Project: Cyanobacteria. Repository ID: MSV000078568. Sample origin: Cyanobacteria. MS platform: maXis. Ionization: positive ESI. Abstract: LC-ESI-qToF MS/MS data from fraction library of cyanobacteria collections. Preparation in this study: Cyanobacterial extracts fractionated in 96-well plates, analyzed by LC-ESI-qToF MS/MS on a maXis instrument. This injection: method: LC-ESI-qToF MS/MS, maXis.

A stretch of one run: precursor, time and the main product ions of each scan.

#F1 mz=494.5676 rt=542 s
129.9677 6.8,
140.0512 11.0,
161.1350 7.0,
226.9445 19.4,
288.9282 7.1,
302.1167 7.5,
323.6659 6.5,
359.9634 6.5,
367.2575 5.9,
380.2350 6.1,
383.6969 6.4,
399.1750 6.7,
451.2256 7.0,
454.6989 5.9,
455.7095 5.9,
474.6882 7.7,
491.2836 6.0,
491.6774 5.9,
492.1880 22.6,
492.2646 6.7,
492.6835 7.5,
494.5671 100.0

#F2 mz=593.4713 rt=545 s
105.0668 9.0,
122.0951 6.5,
149.0201 7.8,
156.9883 7.8,
160.0730 7.8,
164.1089 29.1,
165.0618 7.0,
220.9340 7.2,
226.9497 7.0,
229.0748 6.7,
320.1769 7.4,
323.8770 8.7,
325.2323 6.9,
372.3545 10.6,
503.7271 7.5,
507.3742 6.9,
525.2933 7.8,
532.7161 8.5,
555.3452 8.2,
561.3459 7.7,
590.4271 6.9,
593.4661 100.0

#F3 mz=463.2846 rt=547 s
158.9672 57.4,
179.0972 73.8,
214.2554 67.2,
226.9394 67.2,
256.9589 62.3,
257.0355 83.6,
309.2816 67.2,
322.1603 91.8,
336.1661 73.8,
355.7280 100.0,
356.2950 60.7,
382.8359 68.9,
393.2012 62.3,
394.2201 75.4,
396.2856 65.6,
403.2773 68.9,
415.4824 80.3,
445.3726 67.2,
449.1565 62.3,
456.1814 65.6,
461.1613 73.8,
461.3757 64.0

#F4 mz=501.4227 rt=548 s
105.0736 10.9,
140.0528 10.6,
165.1207 5.8,
226.9506 12.8,
255.9402 6.7,
294.9334 5.2,
338.3647 6.1,
372.3643 5.5,
413.2216 5.4,
425.1729 6.5,
435.2245 7.1,
460.7025 6.3,
463.7577 5.1,
472.6910 6.6,
478.1790 6.3,
481.1817 10.8,
482.1931 6.3,
482.8252 6.4,
483.1839 6.3,
499.1951 13.5,
499.4651 14.6,
501.4221 100.0

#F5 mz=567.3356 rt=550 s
139.0538 4.9,
158.9629 9.5,
226.9559 5.7,
265.9625 4.8,
362.9261 7.9,
421.2416 10.6,
431.9126 5.3,
435.2550 21.6,
436.2450 6.0,
437.2606 5.2,
447.2545 5.4,
451.2461 4.5,
484.9959 4.8,
493.2047 4.8,
507.2643 15.0,
522.3010 7.8,
535.3015 19.0,
536.2997 6.7,
537.3187 5.4,
547.3256 8.3,
565.3423 7.1,
567.3309 100.0

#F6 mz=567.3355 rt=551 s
226.9500 18.0,
362.9237 7.0,
421.2404 6.5,
430.9164 6.5,
433.2368 11.8,
434.2513 11.4,
435.2528 14.1,
436.2547 16.4,
437.2648 6.0,
451.2401 5.0,
465.2588 5.2,
489.2668 4.7,
507.2757 13.7,
508.2838 8.0,
521.2929 6.0,
522.3000 14.1,
523.2983 11.4,
535.3063 25.1,
536.3096 13.6,
539.3060 7.3,
565.3192 6.5,
567.3310 100.0

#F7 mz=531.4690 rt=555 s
105.0723 7.7,
152.1266 7.1,
173.0785 6.8,
226.9489 16.4,
265.9695 6.5,
290.1270 8.3,
327.9337 6.8,
349.1744 7.7,
447.2267 7.0,
461.2709 10.2,
463.2864 8.5,
493.1791 7.0,
500.2317 7.1,
503.6785 6.5,
505.2627 17.6,
506.2654 8.5,
506.7652 6.8,
507.2748 10.5,
515.3542 6.8,
528.2839 6.6,
529.3157 7.4,
531.4678 100.0

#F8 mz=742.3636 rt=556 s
226.9485 7.0,
459.2724 4.8,
501.2343 14.3,
502.2407 8.0,
503.2452 6.7,
504.2822 5.8,
622.3128 5.4,
623.3210 5.3,
624.3290 6.7,
634.3184 23.9,
635.3223 12.4,
636.3345 6.7,
650.3017 6.9,
651.3171 15.2,
652.3276 11.9,
653.3239 5.1,
724.3489 100.0,
725.3528 63.6,
725.4356 5.8,
726.3565 23.5,
727.3635 10.9,
742.3580 48.2

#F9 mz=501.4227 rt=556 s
105.0734 8.7,
140.0509 2.6,
140.0674 2.9,
158.9620 2.9,
193.1679 2.5,
220.9341 2.5,
226.9511 8.7,
229.0840 2.6,
239.1202 3.5,
257.9519 2.8,
303.1380 3.3,
365.0980 2.5,
395.3350 2.6,
397.3575 4.0,
470.7052 2.5,
479.7033 2.8,
482.7464 3.0,
492.1761 2.6,
498.5770 2.6,
499.3549 2.6,
499.6830 3.4,
501.4198 100.0

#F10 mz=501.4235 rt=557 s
140.0502 1.5,
185.9695 1.7,
196.1054 1.6,
226.9507 15.0,
247.1636 1.5,
254.1841 1.9,
288.9312 1.6,
362.9245 2.2,
364.6529 1.5,
397.4745 1.4,
417.2361 1.4,
437.2276 2.0,
438.2436 1.7,
452.1964 1.5,
453.1634 1.4,
458.2788 1.7,
476.1829 1.7,
480.6842 1.5,
482.7153 1.6,
483.2008 1.6,
499.4590 1.6,
501.4202 100.0

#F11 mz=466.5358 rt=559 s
107.9683 3.3,
140.0554 4.2,
156.1787 4.4,
179.9475 3.4,
220.9485 3.4,
265.9666 8.0,
310.9001 3.5,
374.3929 4.4,
376.2128 3.3,
376.3055 3.5,
381.1547 3.3,
397.3531 3.6,
433.2247 4.1,
452.7183 4.2,
461.1717 4.7,
463.2856 10.3,
463.7795 5.6,
464.2990 8.0,
464.3399 3.5,
464.6745 4.3,
464.7882 3.4,
466.5352 100.0

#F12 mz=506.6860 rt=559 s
99.0350 19.3,
140.0535 75.5,
141.0563 18.6,
260.1233 20.1,
263.1171 18.6,
270.1332 18.2,
274.1354 21.9,
285.1142 21.2,
288.1062 19.7,
308.1375 21.9,
309.1479 18.2,
326.1047 19.3,
412.6547 18.2,
462.6774 20.4,
487.1874 94.5,
487.6923 49.2,
488.1947 24.4,
489.2215 21.5,
496.6671 33.6,
503.4321 30.6,
505.1821 100.0,
506.6854 82.4

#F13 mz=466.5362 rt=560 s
105.0695 8.0,
127.0326 5.7,
214.1243 4.3,
265.8558 5.5,
265.9622 6.5,
273.0890 4.6,
407.2155 4.8,
429.4021 5.5,
432.8527 4.5,
434.2410 7.6,
463.2917 4.7,
463.7809 5.4,
464.3150 4.5,
466.5344 100.0

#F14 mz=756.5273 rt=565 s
226.9519 16.1,
231.1790 8.0,
269.1855 9.1,
283.2622 9.1,
288.6876 8.7,
294.2464 7.6,
302.3101 7.4,
424.0077 7.9,
449.1515 7.7,
505.1796 7.9,
580.4935 29.9,
581.4868 12.3,
745.6019 8.3,
745.7377 8.7,
746.6837 7.7,
753.3333 8.0,
753.4068 12.1,
753.5992 8.0,
754.4481 11.7,
754.5480 8.7,
754.8582 8.0,
756.5220 100.0

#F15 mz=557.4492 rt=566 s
104.0770 7.0,
105.0688 9.5,
172.9527 7.6,
178.1315 6.2,
185.1075 10.3,
186.1154 23.0,
187.1207 6.2,
242.0651 6.6,
245.0933 5.9,
252.1164 7.2,
285.1346 6.6,
288.9174 7.1,
288.9243 6.2,
289.1722 7.8,
355.9904 7.1,
424.9031 6.2,
508.3072 5.9,
512.0833 6.4,
522.8038 6.4,
550.7304 6.3,
555.4677 8.3,
557.4467 100.0

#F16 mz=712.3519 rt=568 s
226.9546 6.7,
265.9595 4.4,
306.9058 4.2,
373.2774 4.2,
461.2710 4.7,
473.2337 4.0,
474.2374 7.7,
503.2348 4.2,
592.3457 5.0,
618.3304 9.1,
619.3271 5.4,
634.3173 5.9,
635.3159 5.0,
636.3281 23.0,
637.3490 15.7,
639.3162 7.5,
652.3364 7.9,
653.3469 4.4,
709.5160 5.0,
710.4260 5.6,
710.5640 4.9,
712.3499 100.0

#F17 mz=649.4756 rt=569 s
278.1400 50.4,
422.2497 31.2,
442.8711 29.6,
451.2102 48.0,
452.2180 35.6,
465.2245 42.8,
477.2711 28.8,
503.2546 28.8,
504.2451 24.4,
507.2768 30.0,
508.2743 30.4,
521.2959 30.0,
535.2677 48.4,
536.2808 31.6,
549.2768 66.4,
552.2750 64.0,
566.2957 48.8,
567.2962 25.6,
575.2634 29.2,
593.2653 48.0,
635.2602 28.0,
649.4769 100.0

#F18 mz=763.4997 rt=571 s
226.9599 7.4,
264.1255 7.3,
321.8599 8.0,
333.2237 6.6,
356.9335 6.7,
465.2070 6.3,
479.2845 7.3,
495.2972 27.4,
496.2858 7.4,
498.3233 7.1,
503.3096 6.6,
509.2704 29.1,
515.2316 7.7,
571.4203 6.7,
680.2717 6.7,
697.2568 7.0,
698.2636 9.8,
701.3626 6.3,
744.7655 6.3,
748.1259 7.0,
761.7531 7.8,
763.4952 100.0

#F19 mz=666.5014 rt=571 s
127.0796 9.1,
148.0256 8.7,
158.9644 8.1,
237.1299 9.1,
253.1369 9.6,
275.1185 11.5,
276.1395 9.6,
291.8446 9.5,
293.1516 11.5,
295.1669 14.4,
399.2302 8.3,
496.2374 9.8,
503.4501 9.8,
520.1993 8.3,
553.4097 8.9,
595.2419 9.3,
595.4022 8.3,
609.3134 9.5,
643.7889 11.2,
651.2488 11.2,
664.4560 18.9,
666.5017 100.0

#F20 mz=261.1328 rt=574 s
82.9951 8.6,
173.1047 6.5,
206.0618 6.3,
259.0825 10.8,
259.1211 9.3,
259.2706 7.2,
261.1307 100.0

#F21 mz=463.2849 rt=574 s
103.0380 26.7,
140.0556 23.0,
176.0737 23.6,
190.0165 26.7,
190.0631 32.1,
216.9234 30.3,
226.9623 21.2,
242.2140 21.8,
270.3169 21.2,
276.0769 24.2,
381.3419 26.7,
393.1922 21.8,
395.2125 21.8,
420.2994 24.2,
424.4510 21.2,
438.5108 26.7,
445.3304 23.6,
452.2831 26.1,
460.3139 24.2,
461.2538 28.5,
461.3873 21.2,
463.2898 100.0

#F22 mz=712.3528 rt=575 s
461.2760 3.6,
473.2389 5.2,
474.2373 3.7,
516.2459 3.6,
592.3408 4.7,
595.3294 4.0,
609.3410 3.7,
618.3228 6.6,
620.3201 3.2,
634.3223 11.7,
635.3160 5.4,
636.3268 14.2,
637.3404 8.6,
638.3420 4.8,
639.3261 3.1,
668.3535 6.6,
669.3732 4.2,
694.3329 4.1,
695.3275 3.2,
697.5255 3.5,
709.5076 4.5,
712.3498 100.0

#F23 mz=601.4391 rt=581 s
96.0671 4.6,
104.0616 6.9,
105.0706 19.5,
109.1028 4.7,
122.0973 4.3,
180.9077 5.9,
185.1078 5.4,
201.1019 8.0,
204.1210 5.3,
212.0911 5.2,
230.1058 14.6,
231.1093 4.6,
333.1581 4.8,
362.9227 4.4,
453.3949 4.9,
461.3520 15.7,
479.3613 16.8,
480.3717 7.3,
481.3795 5.0,
598.6617 5.8,
599.4629 5.5,
601.4366 100.0

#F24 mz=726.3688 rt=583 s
219.0125 16.9,
227.9648 19.5,
269.2087 16.2,
320.8719 17.7,
416.2574 17.7,
469.3611 16.5,
551.4938 16.2,
569.2842 16.5,
583.2036 21.3,
593.3019 17.3,
618.2336 16.9,
618.3161 20.6,
619.3228 18.0,
634.3118 25.7,
636.3323 38.2,
639.3383 20.2,
640.2847 16.5,
642.2856 18.0,
652.3353 18.0,
707.7925 17.3,
724.6983 18.4,
726.3688 100.0

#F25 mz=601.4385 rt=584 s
105.0723 8.3,
140.0579 5.2,
160.0781 7.6,
211.0887 7.6,
226.9473 8.3,
230.1050 19.5,
231.1157 5.3,
303.2177 5.1,
461.3547 7.2,
462.3612 11.5,
466.2251 4.7,
479.3611 14.9,
480.3732 11.3,
532.3534 6.8,
532.3901 5.8,
533.8824 5.8,
543.3107 4.7,
598.9035 14.0,
599.3504 11.8,
599.4055 6.8,
599.4572 20.9,
601.4387 100.0

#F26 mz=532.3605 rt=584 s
122.0707 25.5,
226.9531 23.1,
232.1243 19.7,
256.9619 24.0,
270.1335 23.6,
314.2291 20.2,
329.2575 26.0,
385.2342 20.7,
396.7330 24.5,
461.0270 23.1,
463.1833 21.2,
470.6878 20.2,
472.7930 22.1,
515.2499 21.2,
521.3729 22.1,
523.1543 25.0,
529.3190 21.6,
529.7919 26.4,
529.8815 22.6,
530.3937 41.8,
530.8070 21.2,
532.3563 100.0

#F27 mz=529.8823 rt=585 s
126.1346 65.6,
133.0878 68.8,
210.1125 68.8,
210.1529 64.1,
216.9262 87.5,
265.1649 84.4,
276.1561 78.1,
333.1875 64.1,
344.9510 70.3,
347.1539 68.8,
393.0786 68.8,
399.3816 64.1,
404.7931 81.3,
419.2878 76.6,
462.2756 73.5,
504.0132 100.0,
513.4129 71.9,
518.8387 90.7,
521.3759 71.9,
521.8522 67.2,
527.2886 65.6,
528.0868 87.5

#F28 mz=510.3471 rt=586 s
133.0876 8.9,
157.0729 9.3,
184.8920 12.6,
204.0322 7.9,
216.8936 8.1,
232.1270 9.1,
260.8877 7.9,
291.2631 9.7,
314.2357 7.9,
351.1996 8.5,
373.2127 26.6,
399.6793 10.3,
404.7885 8.1,
441.8838 9.3,
491.8044 8.3,
499.3540 9.1,
505.8818 11.8,
507.3296 46.1,
508.1860 9.3,
508.3353 19.4,
508.5799 35.3,
510.3456 100.0

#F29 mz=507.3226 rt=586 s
135.1227 18.4,
140.0553 16.8,
144.0809 17.6,
166.0859 19.1,
177.1074 18.4,
232.1270 16.8,
242.9295 22.7,
244.1066 16.8,
260.1296 23.8,
285.8068 20.7,
302.1853 21.9,
356.9181 17.2,
372.8041 20.3,
375.1922 17.6,
413.2086 17.6,
418.8635 18.4,
452.2144 18.4,
489.1861 17.6,
492.5329 21.1,
499.8633 26.6,
505.2852 20.3,
507.3228 100.0

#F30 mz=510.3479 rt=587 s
289.1575 10.3,
306.8947 9.8,
308.9038 8.7,
320.1905 8.7,
347.7096 8.2,
358.2652 8.7,
373.2151 8.2,
378.2264 8.1,
441.7622 9.4,
442.8756 8.7,
470.6739 9.6,
487.1762 8.7,
489.6966 8.4,
490.5558 9.2,
500.3638 8.7,
507.3311 8.6,
507.8076 27.1,
508.2029 10.1,
508.3292 14.2,
508.5805 30.8,
508.6955 8.6,
510.3466 100.0

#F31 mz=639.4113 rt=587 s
226.9556 9.7,
240.1023 10.6,
245.1243 15.1,
272.1550 11.7,
332.1885 10.2,
371.1648 10.8,
375.2519 8.4,
401.2602 8.6,
403.1761 8.9,
432.9095 8.9,
437.1520 14.5,
460.7055 9.7,
475.2489 8.4,
485.1313 10.6,
491.3408 10.8,
502.2487 8.6,
570.3312 8.4,
617.9005 12.1,
624.3536 10.6,
631.2102 9.1,
637.4111 17.3,
639.4088 100.0

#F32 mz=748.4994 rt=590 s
158.9692 5.4,
176.0257 5.0,
202.9930 5.1,
206.1155 5.1,
221.0046 10.9,
226.9437 6.9,
228.9449 5.1,
265.9785 4.8,
304.1501 5.9,
314.1988 5.6,
405.1929 5.1,
522.3069 4.9,
573.4719 8.7,
688.4679 5.2,
709.3964 15.2,
710.3849 5.9,
711.3873 5.3,
723.9520 4.9,
731.4826 9.4,
734.0976 5.6,
745.4490 4.9,
748.4908 100.0

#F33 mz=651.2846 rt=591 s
179.1183 6.5,
200.9427 6.0,
242.1859 6.4,
362.9297 6.8,
442.2192 6.8,
517.2280 8.6,
518.2359 6.4,
541.3548 6.0,
541.3872 6.2,
547.2805 6.5,
564.2729 7.5,
564.3680 6.5,
573.2513 14.4,
585.4693 6.8,
592.2670 50.7,
593.2694 18.6,
620.9183 6.1,
624.9767 6.2,
633.2791 8.9,
648.4825 6.4,
649.4494 9.9,
651.2821 100.0

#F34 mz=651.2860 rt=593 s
198.1538 6.4,
199.1299 6.8,
226.9517 11.6,
294.2432 6.8,
350.8087 6.9,
362.9373 6.5,
449.1993 6.4,
490.2131 8.0,
523.3455 7.6,
571.1304 7.4,
592.2631 13.7,
598.2906 7.4,
607.2815 6.6,
620.4195 7.4,
633.2728 6.5,
634.2650 6.5,
648.2813 7.8,
648.4457 8.5,
648.4840 6.8,
648.9099 15.1,
649.4772 7.7,
651.2819 100.0

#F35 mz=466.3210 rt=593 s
148.1249 20.7,
183.0930 23.2,
189.0109 18.7,
199.0934 19.2,
235.0780 21.7,
265.9613 24.2,
371.2538 32.3,
393.2206 17.7,
401.9261 18.7,
407.4844 19.7,
409.7373 18.2,
421.2381 22.2,
446.1873 27.3,
460.7492 21.7,
461.9163 18.2,
463.2839 54.1,
463.7743 37.9,
464.1843 26.8,
464.2964 23.2,
464.7480 24.7,
464.7866 21.2,
466.3177 100.0

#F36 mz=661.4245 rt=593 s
136.0615 8.6,
184.9018 9.8,
212.1314 9.0,
224.1375 8.6,
226.1383 10.5,
226.9524 10.0,
227.1510 8.5,
240.1337 9.8,
281.1639 14.9,
288.9212 8.1,
294.9537 7.9,
309.2253 7.9,
320.1841 7.9,
361.1914 9.5,
524.8187 8.5,
560.0360 8.3,
581.4407 8.3,
597.4727 9.8,
657.5069 9.8,
658.4964 10.2,
659.4735 11.7,
661.4244 100.0

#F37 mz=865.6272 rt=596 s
117.0892 6.0,
139.1502 5.3,
158.9633 5.6,
191.0795 5.5,
252.8778 9.7,
265.2588 6.5,
280.1558 5.3,
311.1426 5.7,
313.7564 5.5,
332.2254 8.0,
444.8514 6.0,
573.7684 5.7,
620.9281 6.9,
628.4244 5.9,
687.7569 5.6,
694.4560 7.2,
763.1161 5.9,
790.8534 5.9,
796.7784 6.3,
862.3395 5.7,
862.4664 6.0,
865.6232 100.0

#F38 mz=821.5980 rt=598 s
129.9836 7.8,
132.9869 9.0,
147.0008 7.1,
216.9439 8.1,
226.9549 20.6,
285.0139 7.0,
296.9706 6.6,
323.7089 9.0,
341.2058 7.0,
347.7774 6.5,
358.1871 7.4,
359.8690 7.1,
377.2526 6.8,
423.1440 8.5,
453.3461 6.8,
461.1512 7.4,
465.2160 8.2,
512.8722 10.3,
524.8357 7.4,
532.3491 7.0,
799.4969 8.4,
821.5938 100.0

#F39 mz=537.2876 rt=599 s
226.9454 3.9,
265.9586 6.4,
271.1454 2.9,
393.2055 3.5,
418.1397 3.2,
421.2131 4.1,
421.2366 4.1,
435.2194 5.7,
435.2509 3.7,
436.2199 2.9,
449.2345 15.3,
450.2408 13.7,
453.7935 4.1,
481.2585 3.5,
493.2542 3.1,
507.2769 3.3,
508.2781 5.7,
509.2884 13.9,
534.3825 3.1,
535.3213 9.1,
535.3834 3.1,
537.2872 100.0

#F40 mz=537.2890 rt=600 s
265.9611 4.0,
354.8314 3.5,
393.2051 6.8,
422.2071 5.5,
435.2213 10.3,
449.2330 19.7,
449.5024 3.5,
450.2412 7.0,
453.7897 5.2,
476.2617 3.6,
477.2622 5.8,
479.2440 5.4,
480.2511 3.6,
481.2512 4.6,
481.8156 3.6,
507.2724 8.1,
509.2921 16.0,
510.3017 5.2,
528.2427 3.4,
532.8728 3.8,
535.3235 8.0,
537.2875 100.0

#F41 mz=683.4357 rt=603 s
105.0682 8.2,
141.0538 9.1,
162.0965 8.0,
175.1058 13.4,
192.1266 11.1,
211.0398 10.5,
213.1382 10.1,
226.9526 19.8,
306.9166 8.5,
346.7835 8.2,
372.3644 10.3,
396.3648 15.3,
406.6857 8.3,
413.2663 8.9,
414.3708 24.9,
455.2509 9.3,
494.2538 8.2,
504.7556 8.2,
530.6424 10.5,
556.3594 9.3,
664.7376 11.1,
683.4349 100.0

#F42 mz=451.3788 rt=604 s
140.0530 8.7,
190.9060 8.0,
226.9647 12.3,
247.7833 7.8,
260.9005 7.2,
270.8470 5.8,
274.9135 8.0,
292.3068 8.0,
349.2851 7.4,
367.1461 7.4,
384.1952 9.5,
393.2110 8.0,
405.3292 9.1,
413.2635 9.9,
414.2773 7.4,
414.4597 8.1,
430.6889 7.8,
436.1956 7.8,
451.3738 100.0

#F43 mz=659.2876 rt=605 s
209.0402 5.3,
226.1198 5.4,
226.1457 7.8,
226.9541 8.8,
241.1303 5.5,
361.1853 5.8,
445.2325 5.8,
455.3599 5.5,
464.4054 5.5,
500.2201 5.5,
510.3003 5.4,
537.2227 25.2,
538.2360 14.1,
571.3717 5.2,
583.2612 13.0,
600.2664 5.7,
615.2875 6.5,
642.2855 6.3,
657.0097 5.4,
657.3660 14.1,
657.5018 7.1,
659.2836 100.0

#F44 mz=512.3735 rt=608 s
140.0532 7.9,
153.0903 10.0,
305.7388 9.6,
308.8858 8.6,
312.0314 8.8,
317.6676 9.8,
319.1769 10.2,
377.0938 9.8,
426.1869 11.6,
428.2108 10.0,
441.2834 8.1,
447.9210 9.2,
479.7728 10.4,
484.2033 12.4,
490.8257 8.3,
492.5821 8.8,
508.5943 8.8,
509.3285 8.3,
509.5794 16.3,
510.5706 9.6,
510.8455 18.5,
512.3698 100.0

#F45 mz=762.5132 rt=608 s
159.0096 5.6,
160.9858 3.9,
166.0708 3.8,
221.0008 4.8,
236.1563 4.0,
273.8919 3.8,
277.1757 4.1,
317.7137 5.0,
370.7285 4.9,
430.9208 3.9,
495.5549 3.9,
586.4629 8.8,
591.5072 5.1,
607.5054 4.0,
702.4880 5.7,
730.4580 4.4,
744.5117 5.4,
745.4960 7.3,
759.4467 5.6,
759.5079 4.6,
760.4533 6.0,
762.5046 100.0

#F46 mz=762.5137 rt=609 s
126.9967 7.1,
167.1215 3.4,
226.9542 3.7,
293.9839 3.3,
295.1863 3.1,
337.3017 3.0,
346.2758 3.3,
374.2587 3.5,
410.2654 3.8,
482.8206 3.2,
542.5145 3.1,
564.4935 3.1,
586.4802 3.5,
587.4745 3.4,
607.4974 3.3,
702.4747 3.7,
744.4945 14.9,
745.4968 4.1,
759.4351 3.7,
759.4822 4.9,
760.3480 4.0,
762.5087 100.0

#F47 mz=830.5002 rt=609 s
149.1319 7.2,
226.9481 13.1,
300.6931 7.8,
339.2381 8.4,
417.2771 9.9,
427.2807 9.9,
428.2686 7.4,
430.9211 7.5,
458.9142 7.2,
550.3524 7.1,
569.8755 7.2,
603.4400 13.4,
659.2771 9.1,
744.4907 10.4,
762.5123 100.0,
763.5088 32.7,
764.5167 21.9,
784.4916 7.2,
809.4882 7.8,
828.5345 9.8,
828.5940 8.5,
830.4961 39.6

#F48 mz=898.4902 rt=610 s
136.0755 10.9,
206.1474 9.7,
226.9484 21.0,
257.0991 9.9,
259.0815 14.1,
291.8889 10.9,
369.1912 10.6,
382.2596 10.9,
484.3919 10.6,
512.3689 9.9,
694.3494 9.7,
701.9166 11.5,
744.4890 15.2,
747.5767 9.7,
762.5082 100.0,
763.5112 39.5,
764.5107 15.0,
767.4825 9.7,
831.4971 14.8,
881.3858 13.9,
894.7029 10.4,
898.4855 44.3

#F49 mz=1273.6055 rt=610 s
123.0468 2.1,
551.8849 2.1,
578.4118 2.5,
597.2689 2.8,
634.8749 2.5,
636.3025 4.0,
636.8294 2.0,
637.1810 2.1,
637.3030 100.0,
637.4108 2.7,
638.1470 2.1,
638.3050 48.9,
639.3093 11.9,
640.3072 3.9,
660.2804 3.7,
694.7428 2.3,
762.5283 2.7,
780.1608 2.2,
956.0649 2.2

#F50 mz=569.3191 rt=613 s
140.0508 9.8,
141.1387 8.7,
226.9513 27.5,
248.1284 8.7,
265.9701 8.9,
295.9423 7.9,
344.2194 8.7,
362.8727 9.8,
362.9231 15.8,
430.9171 9.2,
431.9129 9.6,
435.3146 10.0,
455.7473 9.6,
510.3058 9.2,
531.3801 7.7,
565.7446 8.9,
566.3743 7.5,
566.6403 8.1,
566.8054 10.4,
566.8610 9.8,
567.3837 7.5,
569.3144 100.0

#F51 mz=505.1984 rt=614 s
98.0118 38.7,
140.0522 82.5,
142.0505 32.8,
149.0298 31.4,
157.0856 29.9,
226.9442 29.9,
231.1490 35.0,
232.1274 32.1,
319.2980 28.5,
320.8575 30.7,
327.1122 34.3,
437.2297 56.9,
439.2569 40.1,
460.2240 36.5,
462.2628 31.4,
473.3168 29.2,
487.2143 44.5,
487.7002 44.5,
489.2133 30.7,
489.2838 28.5,
503.2881 93.4,
505.1963 100.0

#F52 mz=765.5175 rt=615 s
201.0865 9.9,
226.9534 32.7,
229.0326 11.9,
229.1109 10.1,
252.8774 14.5,
284.2984 10.9,
291.1980 34.7,
294.8682 19.4,
346.2792 9.9,
362.9238 11.7,
363.9312 10.3,
497.3064 10.7,
509.2844 19.2,
510.2691 15.7,
537.2503 10.3,
566.9023 23.6,
652.4329 10.3,
734.4496 11.1,
762.5169 19.6,
762.8439 12.7,
763.5093 24.2,
765.5154 100.0

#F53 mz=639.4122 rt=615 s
187.1139 11.9,
226.9532 12.4,
245.0686 14.6,
280.8391 11.0,
315.1752 16.8,
362.9420 14.1,
434.1203 10.6,
445.2418 14.1,
449.2108 10.4,
480.2349 10.2,
505.2156 10.4,
532.3348 10.4,
562.2944 22.5,
563.3033 13.9,
565.2363 14.8,
569.4905 11.5,
635.3212 13.2,
636.3194 73.0,
637.3176 56.7,
637.3840 16.1,
637.5312 25.8,
639.4102 100.0

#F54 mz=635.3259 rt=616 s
158.9628 8.2,
226.9511 15.2,
262.1445 8.3,
266.1931 4.7,
362.9284 7.0,
430.9178 8.6,
459.2259 4.9,
460.2281 9.1,
461.2311 10.7,
462.2462 4.4,
487.2454 4.6,
533.2529 4.7,
534.2501 5.2,
535.2635 5.5,
553.3021 4.4,
561.2847 30.2,
562.2872 14.2,
563.2989 15.8,
564.2993 7.2,
569.3214 6.6,
633.4709 9.3,
635.3214 100.0

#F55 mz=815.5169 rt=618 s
158.9643 18.0,
226.9535 22.3,
227.9553 9.4,
247.2417 11.6,
310.8965 9.4,
416.2973 11.4,
437.1939 10.9,
444.2340 9.2,
446.2834 9.7,
456.2314 9.0,
512.3890 9.9,
515.8954 9.4,
581.3392 8.8,
651.3122 14.6,
675.3590 12.7,
681.4863 10.5,
733.3540 9.0,
749.5321 9.4,
798.5228 9.0,
811.6458 9.7,
813.4286 9.4,
815.5101 100.0

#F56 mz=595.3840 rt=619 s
149.0223 9.4,
158.9602 15.4,
277.2251 9.0,
304.1849 12.2,
320.8646 9.8,
322.9460 8.6,
331.2160 12.0,
340.2096 8.8,
362.9177 11.4,
394.9704 8.6,
437.2355 9.2,
456.8352 9.4,
459.7964 8.6,
497.3459 9.0,
524.8347 8.8,
525.2979 22.2,
551.3152 9.0,
551.9027 9.2,
560.3084 8.8,
592.5156 9.0,
593.4656 9.0,
595.3821 100.0

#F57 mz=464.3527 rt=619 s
121.1027 5.9,
121.9584 6.8,
158.9667 21.4,
199.0988 7.5,
213.1813 6.8,
215.0831 10.3,
271.1547 5.0,
327.2162 6.0,
379.1213 5.7,
381.1508 8.2,
393.2121 5.3,
394.2115 5.2,
403.2764 5.4,
407.7491 6.9,
412.3757 6.5,
461.2656 6.5,
461.2784 6.4,
461.3383 5.6,
461.8044 8.0,
462.4419 6.8,
462.7758 6.1,
464.3478 100.0

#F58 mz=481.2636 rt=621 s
203.1549 6.4,
239.0738 8.7,
242.2810 11.4,
247.2544 6.9,
256.2603 9.3,
257.3096 7.6,
264.2225 8.2,
277.9615 7.1,
312.9144 7.6,
342.2725 6.4,
390.6633 6.7,
393.2086 7.4,
414.2859 9.4,
417.3378 7.6,
441.2936 17.6,
442.3069 6.5,
464.4346 6.4,
470.2689 6.7,
478.2699 6.4,
478.7401 9.1,
479.2726 7.8,
481.2637 100.0

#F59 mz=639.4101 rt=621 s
226.9518 15.4,
227.0820 10.6,
242.1270 10.1,
261.0970 9.5,
287.1512 10.3,
304.9736 9.3,
370.2304 9.3,
388.3301 10.1,
431.9158 19.8,
505.4169 9.7,
569.3273 11.6,
573.4053 9.3,
578.2885 9.3,
579.2877 9.3,
597.8718 9.1,
620.8337 10.3,
636.5679 11.8,
637.3108 11.4,
637.4519 14.6,
637.5281 17.3,
637.7434 11.6,
639.4070 100.0

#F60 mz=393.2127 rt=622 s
149.0225 6.0,
158.9693 5.2,
185.0506 10.0,
189.0929 5.2,
226.9539 5.6,
252.8771 5.2,
317.2775 5.6,
327.2309 5.4,
354.4000 6.2,
376.1476 5.3,
390.1790 5.9,
391.1920 5.0,
393.2102 100.0

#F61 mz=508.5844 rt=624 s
77.0793 8.7,
125.0238 10.1,
142.0457 11.8,
184.0528 8.0,
184.8881 9.3,
226.9494 23.1,
262.1013 10.1,
263.0817 8.9,
288.9345 8.3,
306.9056 11.5,
327.2128 8.9,
333.2126 8.0,
336.2020 8.3,
381.1821 8.2,
437.2364 8.2,
453.3031 8.0,
488.3505 8.5,
505.6853 10.3,
506.4643 9.7,
506.7179 10.1,
507.0423 8.3,
508.5800 100.0

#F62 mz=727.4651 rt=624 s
117.0891 8.6,
223.1522 9.8,
226.9495 13.7,
277.1855 9.6,
280.9024 9.2,
374.2391 8.9,
442.8846 8.9,
453.2904 8.9,
470.3766 9.4,
474.3795 12.0,
524.8306 10.3,
532.3576 11.5,
559.0140 11.1,
592.8104 8.7,
643.4101 9.2,
685.4364 10.4,
706.5690 8.7,
722.8287 8.7,
725.4418 8.9,
725.4803 9.9,
725.5707 10.4,
727.4615 100.0

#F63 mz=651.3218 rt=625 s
158.9629 1.6,
435.2166 3.0,
436.2194 1.7,
463.2119 3.5,
464.2090 1.8,
477.2305 3.9,
478.2348 4.5,
479.2377 1.8,
550.2576 4.0,
561.2819 2.3,
562.2961 1.7,
563.2698 2.1,
564.2693 2.1,
577.2767 3.6,
578.2878 22.3,
579.2918 11.1,
580.2968 3.8,
607.3250 1.7,
623.2845 4.7,
633.2983 1.8,
649.4376 2.0,
651.3177 100.0
